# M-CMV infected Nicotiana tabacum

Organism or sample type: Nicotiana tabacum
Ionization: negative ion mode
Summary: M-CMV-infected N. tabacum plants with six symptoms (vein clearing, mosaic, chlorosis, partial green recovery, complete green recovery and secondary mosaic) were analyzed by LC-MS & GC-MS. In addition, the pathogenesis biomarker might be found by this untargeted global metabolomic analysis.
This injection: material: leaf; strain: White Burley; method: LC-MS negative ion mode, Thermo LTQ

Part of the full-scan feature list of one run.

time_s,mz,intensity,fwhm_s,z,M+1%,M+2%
255,294.9,8.3e2,4,-,-,-
255,584.4,7.1e2,5,-,-,-
255,111.3,5.0e3,10,-,-,-
255,333.3,1.6e3,2,-,-,-
255,819.4,1.3e3,2,-,-,-
255,434.3,1.0e3,8,-,-,-
255,240.0,9.1e2,10,-,-,-
255,472.5,8.8e2,5,-,-,-
255,649.4,8.6e2,3,-,-,-
255,350.1,8.1e2,4,-,-,-
255,371.2,7.7e2,5,-,-,-
255,418.2,7.5e2,5,-,-,-
255,375.1,6.9e2,14,-,-,-
256,223.0,3.1e3,3,-,-,-
256,263.1,1.1e3,3,-,-,-
256,325.2,3.3e3,3,1,34,-
256,195.0,2.6e3,2,-,-,-
256,236.0,1.9e3,2,-,-,-
256,357.3,1.6e3,7,-,-,-
256,292.9,1.2e3,5,-,-,-
256,342.2,9.8e2,5,-,-,-
256,409.0,9.0e2,2,-,-,-
256,425.5,8.5e2,4,-,-,-
256,488.5,7.2e2,3,-,-,-
256,441.1,6.8e2,5,-,-,-
257,821.4,3.3e3,2,1,47,-
257,237.0,1.2e3,10,-,-,-
257,372.7,1.2e3,9,-,-,-
257,561.1,1.1e3,4,-,-,-
257,902.9,7.3e2,5,-,-,-
257,409.9,6.8e2,3,-,-,-
257,517.3,2.1e3,2,-,-,-
257,334.3,1.5e3,12,-,-,-
257,267.0,1.3e3,8,-,-,-
257,662.4,1.1e3,5,-,-,-
257,834.6,9.5e2,4,-,-,-
257,663.5,9.1e2,7,-,-,-
257,176.1,7.2e2,9,-,-,-
257,344.2,7.1e2,12,-,-,-
257,727.4,6.9e2,4,-,-,-
258,214.8,5.5e3,2,-,-,-
258,153.1,5.0e3,2,-,-,-
258,312.8,1.3e3,6,-,-,-
258,307.1,1.2e3,2,-,-,-
258,351.4,1.1e3,4,-,-,-
258,503.1,9.8e2,4,-,-,-
258,713.0,8.5e2,4,-,-,-
258,633.5,7.4e2,4,-,-,-
258,507.2,7.2e2,4,-,-,-
258,748.6,6.8e2,3,-,-,-
258,399.2,5.4e3,2,1,26,-
258,487.3,1.6e3,4,-,-,-
258,254.2,1.5e3,3,-,-,-
258,541.1,1.5e3,2,-,-,-
258,618.2,1.4e3,4,1,61,-
258,413.0,1.3e3,5,1,42,-
258,314.6,1.2e3,2,-,-,-
258,501.3,8.7e2,2,-,-,-
258,721.5,7.7e2,10,-,-,-
258,695.6,7.6e2,5,-,-,-
258,523.5,7.1e2,12,-,-,-
258,563.4,6.8e2,6,-,-,-
258,657.5,6.8e2,8,-,-,-
258,713.9,6.7e2,5,-,-,-
259,451.3,2.7e3,2,1,29,-
259,967.3,2.2e3,3,-,-,-
259,207.0,1.6e3,11,-,-,-
259,637.5,8.7e2,4,-,-,-
259,629.3,8.3e2,5,-,-,-
259,301.3,7.3e2,5,-,-,-
259,485.0,7.2e2,5,-,-,-
259,770.4,7.2e2,8,-,-,-
259,469.1,7.1e2,8,-,-,-
259,349.2,2.7e3,2,-,-,-
259,356.6,2.3e3,8,-,-,-
259,282.3,1.6e3,4,-,-,-
259,252.3,8.9e2,3,-,-,-
259,427.3,8.1e2,1,-,-,-
259,969.5,7.7e2,4,-,-,-
259,385.1,7.3e2,11,-,-,-
259,492.3,7.2e2,8,-,-,-
259,374.7,7.1e2,3,-,-,-
260,350.4,1.4e3,4,-,-,-
260,335.3,8.5e2,8,-,-,-
260,333.0,7.7e2,4,-,-,-
260,368.0,7.7e2,8,-,-,-
260,722.3,7.5e2,9,-,-,-
260,439.1,7.5e2,29,-,-,-
260,203.1,1.6e3,3,-,-,-
260,379.0,1.0e3,12,-,-,-
260,455.4,9.0e2,7,-,-,-
260,322.3,8.2e2,3,-,-,-
260,488.3,8.0e2,2,-,-,-
261,382.9,5.8e3,2,1,20,-
261,373.2,2.9e3,2,1,27,16
261,643.3,2.1e3,2,1,65,-
261,559.5,1.6e3,4,1,55,-
261,324.3,1.3e3,3,-,-,-
261,440.6,9.2e2,14,-,-,-
261,448.4,7.0e2,5,-,-,-
